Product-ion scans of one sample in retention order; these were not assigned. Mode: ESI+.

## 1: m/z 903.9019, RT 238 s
mz_values = [690.248,768.294,769.298,808.325,809.329,885.369,886.372,887.374,888.377,903.900]
intensity_values = [2,6,6,4,5,8,49,100,7,3]

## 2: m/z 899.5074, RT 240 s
mz_values = [573.492,639.490,890.362,891.322,891.386,892.348,892.382,892.408,893.371,899.495]
intensity_values = [10,9,18,10,100,8,24,14,6,32]

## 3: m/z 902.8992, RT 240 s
mz_values = [689.244,690.247,767.289,768.293,807.322,808.323,885.366,886.369,887.367,902.896]
intensity_values = [4,4,10,11,7,10,80,100,8,5]

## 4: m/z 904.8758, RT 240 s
mz_values = [769.293,770.301,809.327,810.329,885.368,886.370,887.373,888.375,889.374,904.872]
intensity_values = [5,4,4,4,23,10,47,100,3,6]

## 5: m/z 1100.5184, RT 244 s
mz_values = [885.363,886.362,887.372,902.392,903.395,905.367,907.345,908.353,909.353,1100.505]
intensity_values = [100,87,14,10,8,17,100,76,12,29]

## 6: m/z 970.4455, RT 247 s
mz_values = [86.072,837.512,885.361,887.366,907.348,907.372,908.376,910.388,910.454,970.437]
intensity_values = [9,8,15,9,9,10,8,6,4,100]

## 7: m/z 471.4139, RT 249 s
mz_values = [123.115,284.294,301.140,351.255,406.406,411.382,413.267,453.340,453.409,471.414]
intensity_values = [10,15,7,28,7,19,100,10,62,77]

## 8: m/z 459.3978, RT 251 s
mz_values = [59.062,69.046,88.112,301.140,381.317,391.281,399.325,424.363,442.321,442.387]
intensity_values = [23,100,53,96,19,16,64,21,20,21]

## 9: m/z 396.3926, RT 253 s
mz_values = [59.063,88.111,149.023,261.050,338.336,361.306,378.282,379.295,379.315,396.397]
intensity_values = [100,4,4,4,6,6,3,4,3,99]

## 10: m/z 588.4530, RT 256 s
mz_values = [88.114,213.109,313.237,425.331,441.317,553.426,571.373,571.403,571.452,588.446]
intensity_values = [7,5,37,13,12,6,6,4,4,100]

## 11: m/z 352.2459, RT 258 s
mz_values = [59.064,74.098,88.112,149.025,270.278,279.093,335.191,335.226,335.269,335.294]
intensity_values = [5,100,5,3,17,8,4,3,3,9]

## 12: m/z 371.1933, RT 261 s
mz_values = [59.062,101.058,111.044,129.054,147.061,241.175,259.186,313.286,354.339,371.195]
intensity_values = [88,19,32,77,11,15,33,12,26,100]

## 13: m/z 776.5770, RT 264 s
mz_values = [184.074,591.352,591.505,617.516,635.521,758.566,776.577]
intensity_values = [11,1,3,4,2,17,100]

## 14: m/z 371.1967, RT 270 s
mz_values = [59.062,88.115,101.060,111.043,129.054,147.063,241.171,259.188,268.982,354.340]
intensity_values = [100,13,24,28,75,36,35,25,25,27]

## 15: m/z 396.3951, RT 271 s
mz_values = [59.062,118.123,183.139,338.346,379.325,379.349,379.368,396.393]
intensity_values = [91,3,2,3,2,4,11,100]

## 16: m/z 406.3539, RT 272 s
mz_values = [84.082,88.114,123.118,171.110,292.740,323.216,357.318,365.322,369.808,406.355]
intensity_values = [2,2,7,2,2,2,2,4,4,100]

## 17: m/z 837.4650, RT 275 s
mz_values = [335.262,435.190,509.211,652.544,750.543,777.465,779.538,819.498,820.514,837.475]
intensity_values = [1,2,3,8,2,2,1,1,1,100]

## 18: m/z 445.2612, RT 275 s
mz_values = [59.063,163.140,178.998,385.355,410.378,427.252,427.342,427.386,427.402,428.380]
intensity_values = [6,8,21,10,16,100,7,64,10,29]

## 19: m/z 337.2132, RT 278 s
mz_values = [59.062,279.098,337.213]
intensity_values = [100,4,60]

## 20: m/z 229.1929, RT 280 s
mz_values = [55.057,95.965,127.086,127.952,159.109,173.131,186.134,199.147,214.169,229.195]
intensity_values = [7,9,17,11,8,5,25,8,9,100]

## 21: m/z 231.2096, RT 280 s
mz_values = [79.054,119.087,130.045,158.023,172.073,214.094,231.206]
intensity_values = [8,7,3,15,12,18,100]

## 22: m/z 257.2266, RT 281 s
mz_values = [89.036,98.977,102.091,131.080,164.083,173.127,196.916,215.140,240.139,257.228]
intensity_values = [12,8,9,25,8,100,4,23,16,32]

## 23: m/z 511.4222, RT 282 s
mz_values = [59.062,69.046,293.202,476.246,482.272,494.235,494.265,494.439,494.459,511.429]
intensity_values = [4,22,6,6,3,7,6,4,4,100]

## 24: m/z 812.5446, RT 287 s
mz_values = [311.256,337.274,339.289,359.257,361.273,387.289,627.539,777.515,795.524,812.552]
intensity_values = [44,23,34,26,16,48,11,17,49,100]

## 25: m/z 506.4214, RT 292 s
mz_values = [88.112,367.332,432.378,433.373,433.395,465.367,488.479,489.299,489.323,506.420]
intensity_values = [67,3,5,6,6,35,5,6,9,100]

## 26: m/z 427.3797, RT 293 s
mz_values = [88.111,105.026,139.143,149.017,165.091,191.182,323.013,409.357,409.376,410.397]
intensity_values = [23,25,21,18,15,16,21,29,73,100]

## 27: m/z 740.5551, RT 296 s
mz_values = [311.258,312.261,313.270,314.276,315.278,359.260,557.477,681.472,722.514,723.507]
intensity_values = [46,46,74,54,31,18,23,43,100,66]

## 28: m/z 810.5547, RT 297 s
mz_values = [184.071,531.500,532.506,621.474,625.525,651.539,669.547,750.461,752.520,792.589]
intensity_values = [23,6,6,8,23,35,84,10,19,100]

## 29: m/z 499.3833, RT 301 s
mz_values = [117.038,339.290,373.987,380.396,413.255,450.397,464.406,481.253,481.375,482.451]
intensity_values = [21,52,17,14,11,34,15,12,100,58]

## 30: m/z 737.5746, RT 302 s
mz_values = [184.072,185.076,311.256,552.504,596.545,677.446,678.480,678.521,679.505,698.523]
intensity_values = [78,4,3,7,4,4,3,8,100,6]

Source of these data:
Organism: Mus musculus
Sample: genotype: wild type; material: macrophages; method: QTOF positive mode; treatment: adipocyte conditioned medium, palmitate + oleate
Dataset: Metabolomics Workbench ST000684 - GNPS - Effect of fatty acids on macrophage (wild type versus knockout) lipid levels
